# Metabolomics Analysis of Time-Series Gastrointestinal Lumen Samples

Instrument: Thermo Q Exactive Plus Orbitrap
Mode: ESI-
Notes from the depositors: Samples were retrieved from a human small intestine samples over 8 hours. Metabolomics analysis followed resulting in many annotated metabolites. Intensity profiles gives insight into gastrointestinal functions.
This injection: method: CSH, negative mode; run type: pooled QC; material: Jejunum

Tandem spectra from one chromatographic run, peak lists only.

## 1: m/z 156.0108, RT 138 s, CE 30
Product m/z,intensity
78.972,2
79.979,2
92.049,49
92.126,1
125.135,1
156.011,100

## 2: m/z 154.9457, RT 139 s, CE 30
Product m/z,intensity
154.946,100

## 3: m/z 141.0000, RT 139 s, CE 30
Product m/z,intensity
83.226,83
113.506,89
120.274,100
122.731,85

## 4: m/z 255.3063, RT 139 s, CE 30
Product m/z,intensity
255.168,1
255.232,100
255.282,1
255.296,1
255.313,1

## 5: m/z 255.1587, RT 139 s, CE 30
Product m/z,intensity
255.168,1
255.232,100
255.313,1

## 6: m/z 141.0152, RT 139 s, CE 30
Product m/z,intensity
74.102,86
79.839,95
95.147,100

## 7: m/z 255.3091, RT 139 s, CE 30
Product m/z,intensity
255.166,1
255.232,100
255.293,1

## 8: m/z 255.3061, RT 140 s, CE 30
Product m/z,intensity
255.169,1
255.232,100
255.282,1
255.296,1
255.312,1

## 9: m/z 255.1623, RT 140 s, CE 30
Product m/z,intensity
255.149,1
255.232,100
255.283,1
255.296,1

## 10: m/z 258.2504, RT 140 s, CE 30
Product m/z,intensity
198.176,1
258.251,100

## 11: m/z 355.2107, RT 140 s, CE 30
Product m/z,intensity
78.964,5
96.975,2
98.970,86
255.232,100
256.235,8
257.239,13
259.254,5

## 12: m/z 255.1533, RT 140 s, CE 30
Product m/z,intensity
255.170,1
255.181,1
255.232,100
255.282,1
255.297,1

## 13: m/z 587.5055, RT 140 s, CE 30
Product m/z,intensity
255.232,100

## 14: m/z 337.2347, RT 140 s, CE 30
Product m/z,intensity
255.232,100
337.235,17

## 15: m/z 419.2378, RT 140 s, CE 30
Product m/z,intensity
141.015,32
199.867,2
255.232,100
337.234,63

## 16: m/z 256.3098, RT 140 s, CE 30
Product m/z,intensity
256.169,1
256.235,100
256.284,1
256.321,1

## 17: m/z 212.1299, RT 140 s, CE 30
Product m/z,intensity
92.049,34
134.026,5
136.042,25
141.000,35
146.096,49
148.112,100
156.011,23

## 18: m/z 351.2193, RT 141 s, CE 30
Product m/z,intensity
255.232,100

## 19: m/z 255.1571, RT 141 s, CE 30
Product m/z,intensity
255.151,1
255.167,1
255.232,100
255.281,1
255.295,1

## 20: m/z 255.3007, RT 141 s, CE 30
Product m/z,intensity
255.167,1
255.232,100
255.315,1

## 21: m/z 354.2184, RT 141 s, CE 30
Product m/z,intensity
96.975,2
255.232,36
256.235,100
258.251,12

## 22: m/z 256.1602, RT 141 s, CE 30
Product m/z,intensity
256.152,1
256.235,100
256.284,1
256.299,1

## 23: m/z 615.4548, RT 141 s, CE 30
Product m/z,intensity
255.232,100
337.235,35
533.453,30

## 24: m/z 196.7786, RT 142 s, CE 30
Product m/z,intensity
76.351,100
83.440,94

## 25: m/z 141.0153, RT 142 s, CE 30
Product m/z,intensity
111.113,43
120.548,42
141.019,100

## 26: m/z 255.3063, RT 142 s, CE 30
Product m/z,intensity
255.168,1
255.232,100
255.296,1
255.313,1

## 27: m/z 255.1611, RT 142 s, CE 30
Product m/z,intensity
255.148,1
255.232,100
255.282,1
255.296,1

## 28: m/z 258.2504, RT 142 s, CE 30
Product m/z,intensity
258.251,100
258.318,1

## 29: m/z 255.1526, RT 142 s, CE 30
Product m/z,intensity
255.150,1
255.232,100
255.282,1
255.295,1

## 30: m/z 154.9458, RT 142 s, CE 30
Product m/z,intensity
128.010,1
154.946,100
